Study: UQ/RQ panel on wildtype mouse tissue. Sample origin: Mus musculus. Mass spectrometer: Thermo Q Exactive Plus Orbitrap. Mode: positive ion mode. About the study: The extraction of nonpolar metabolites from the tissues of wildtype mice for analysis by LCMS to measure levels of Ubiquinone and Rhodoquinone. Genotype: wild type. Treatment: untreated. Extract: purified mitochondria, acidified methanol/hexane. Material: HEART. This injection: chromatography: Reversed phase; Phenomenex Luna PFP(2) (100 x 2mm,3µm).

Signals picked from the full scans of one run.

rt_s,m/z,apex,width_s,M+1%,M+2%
309,917.711,5.9e4,15,59,-
309,945.739,4.1e4,4,-,-
309,884.723,3.9e4,4,-,-
309,642.510,3.8e4,17,-,-
309,748.548,3.1e4,57,-,-
309,886.730,3.0e4,6,-,-
309,764.707,2.9e4,6,-,-
309,709.624,2.7e4,7,-,-
309,791.557,2.6e4,9,-,-
309,907.658,2.3e4,7,-,-
309,818.458,2.2e4,8,-,-
309,746.564,2.2e4,6,-,-
310,916.694,7.5e4,5,-,-
310,915.703,5.3e4,2,-,-
310,910.741,4.9e4,4,-,-
310,868.695,4.5e4,4,-,-
310,688.647,4.3e4,2,71,-
310,972.745,3.4e4,18,-,-
310,641.588,3.2e4,11,-,-
310,669.651,3.0e4,7,-,-
310,773.657,2.4e4,3,-,-
310,815.664,2.4e4,6,-,-
310,790.579,2.1e4,7,-,-
310,851.730,2.0e4,8,-,-
310,669.537,1.6e4,2,-,-
310,841.695,4.6e4,5,-,-
310,750.523,4.4e4,30,-,-
310,749.543,4.1e4,4,-,-
310,728.566,3.4e4,3,-,-
310,716.541,3.0e4,31,-,-
310,870.724,2.9e4,7,-,-
310,942.242,2.6e4,6,-,-
310,767.529,2.3e4,12,-,-
310,757.683,2.3e4,7,-,-
310,754.661,2.3e4,20,-,-
310,664.645,1.9e4,24,-,-
310,819.588,1.8e4,12,-,-
310,908.695,1.8e4,4,-,-
311,928.745,5.0e4,14,80,75
311,902.721,4.6e4,6,-,-
311,827.714,4.1e4,9,-,-
311,850.713,3.9e4,7,-,-
311,880.763,3.4e4,9,-,-
311,635.462,3.3e4,16,-,-
311,750.726,2.8e4,5,-,-
311,926.768,2.7e4,8,-,-
311,877.731,2.6e4,5,-,-
311,935.699,2.6e4,8,-,-
311,878.739,2.4e4,6,-,-
311,852.727,2.1e4,6,-,-
311,957.759,2.1e4,14,-,-
311,710.641,2.0e4,13,-,-
311,643.604,1.8e4,6,-,-
312,682.606,7.4e4,4,48,-
312,798.682,6.6e4,9,65,35
312,867.705,6.1e4,4,-,-
312,687.540,4.0e4,3,-,-
312,879.758,3.1e4,8,-,-
312,803.626,3.1e4,9,-,-
312,703.533,2.3e4,9,-,-
312,958.765,2.3e4,6,-,-
312,859.703,2.2e4,6,-,-
312,736.683,2.2e4,9,-,-
312,956.775,2.1e4,9,-,-
312,804.603,1.6e4,11,-,-
312,746.687,1.6e4,15,76,-
312,684.630,1.6e4,5,-,-
312,602.500,6.6e4,4,-,-
312,631.613,4.5e4,4,-,-
312,853.741,4.3e4,15,63,-
312,772.675,4.3e4,6,-,-
312,933.690,3.1e4,15,-,-
312,760.570,3.0e4,15,-,-
312,751.516,2.2e4,10,-,-
312,792.733,1.8e4,4,-,-
313,888.770,5.1e4,8,-,-
313,826.677,4.2e4,5,-,-
313,945.728,4.2e4,3,-,-
313,976.747,2.5e4,7,62,-
313,601.477,2.3e4,15,-,-
313,971.258,2.2e4,7,-,-
313,699.628,2.1e4,5,-,-
313,965.719,2.1e4,3,-,-
313,848.773,2.0e4,5,-,-
313,860.746,3.8e4,4,-,-
313,913.756,3.8e4,7,-,-
313,808.721,3.3e4,15,58,-
313,800.654,2.6e4,6,-,-
313,996.783,2.5e4,4,-,-
313,923.768,2.5e4,9,-,-
313,713.652,2.5e4,4,-,-
313,820.746,1.9e4,5,75,-
314,834.739,3.1e4,4,60,-
314,887.757,3.1e4,6,-,-
314,980.776,2.1e4,9,88,-
314,872.745,2.1e4,10,-,-
314,738.677,2.0e4,18,-,-
314,984.782,1.8e4,5,-,-
315,911.739,4.2e4,14,-,-
315,748.705,2.3e4,9,-,-
315,662.640,2.2e4,10,-,-
315,782.708,2.0e4,10,-,-
315,934.729,1.9e4,6,-,-
315,864.733,5.7e4,2,-,-
315,865.709,4.7e4,4,-,-
315,842.684,4.0e4,14,-,-
315,642.504,3.0e4,7,-,-
315,848.788,2.2e4,10,-,-
315,766.691,1.9e4,9,-,-
315,729.252,1.9e4,9,-,-
315,756.674,1.8e4,10,-,-
315,691.650,1.6e4,23,-,-
316,891.710,4.3e4,4,-,-
316,866.733,4.2e4,10,-,-
316,885.728,4.0e4,7,-,-
316,768.679,2.8e4,10,-,-
316,789.653,2.6e4,4,-,-
316,697.657,2.1e4,7,-,-
316,850.773,2.0e4,2,-,-
316,959.742,2.0e4,20,-,-
316,724.517,1.7e4,17,-,-
317,916.744,6.4e4,6,-,-
317,860.760,3.6e4,4,-,-
317,731.620,3.5e4,5,-,-
317,625.637,2.9e4,5,-,-
317,713.645,2.9e4,9,-,-
317,907.809,2.9e4,6,-,-
317,871.719,2.8e4,17,-,-
317,659.614,2.7e4,8,-,-
317,872.735,2.6e4,4,58,-
317,899.760,2.6e4,14,-,-
317,631.624,2.2e4,6,-,-
317,958.756,2.1e4,8,-,-
317,649.429,2.1e4,9,-,-
317,797.688,1.7e4,10,-,-
317,729.631,1.7e4,4,-,-
317,600.606,1.7e4,25,-,-
317,953.733,1.6e4,7,-,-
317,731.501,1.6e4,7,-,-
317,947.713,6.2e4,12,-,-
317,963.676,5.8e4,4,-,-
317,644.618,5.5e4,6,-,-
317,833.616,5.3e4,4,-,-
317,817.472,4.9e4,18,-,-
317,906.790,4.6e4,8,-,-
317,880.773,4.1e4,10,-,-
317,658.609,3.9e4,6,-,-
317,948.705,3.8e4,6,87,-
317,937.747,3.6e4,23,-,-
317,940.786,3.4e4,6,-,-
317,932.798,3.2e4,4,-,-
317,965.709,3.2e4,7,-,-
317,757.653,3.1e4,4,55,-
317,763.649,3.1e4,4,-,-
317,796.523,3.0e4,4,-,-
317,964.706,2.9e4,6,-,-
317,807.600,2.7e4,4,-,-
317,734.710,2.4e4,19,-,-
317,732.533,2.2e4,4,-,-
317,778.736,2.1e4,13,-,-
317,836.576,2.0e4,4,-,-
317,783.701,1.9e4,10,-,-
317,692.690,1.8e4,13,-,-
318,938.776,5.2e4,15,72,-
318,973.756,4.6e4,4,-,-
318,737.534,4.5e4,3,-,-
318,882.730,4.2e4,9,-,-
318,977.738,3.6e4,6,-,-
318,883.715,3.6e4,4,-,-
318,696.657,3.5e4,40,-,-
318,834.761,2.9e4,2,-,-
318,955.753,2.8e4,9,75,-
318,868.733,2.7e4,6,-,-
318,836.745,2.1e4,5,-,-
318,703.664,1.6e4,4,-,-
318,619.425,1.6e4,12,-,-
318,633.630,6.8e4,4,49,20
318,655.602,6.3e4,6,-,-
318,946.761,4.5e4,9,-,-
318,678.678,4.0e4,16,45,-
318,909.714,2.9e4,6,-,-
318,848.275,2.8e4,4,80,98
318,656.622,2.8e4,3,-,-
318,908.753,2.7e4,4,-,-
318,929.719,2.5e4,11,-,-
318,950.720,2.2e4,9,-,-
318,702.662,2.2e4,5,-,-
318,978.765,2.1e4,9,-,-
319,755.671,2.2e4,15,-,-
319,824.716,2.2e4,7,-,-
319,861.732,2.0e4,14,-,-
320,954.757,3.4e4,6,-,-
320,925.756,3.2e4,11,-,-
320,874.786,2.1e4,10,-,-
320,607.388,1.9e4,24,-,-
320,746.564,1.7e4,4,-,-
320,720.691,3.4e4,10,48,-
320,769.685,2.3e4,7,-,-
320,915.763,2.0e4,3,-,-
321,865.767,4.2e4,4,-,-
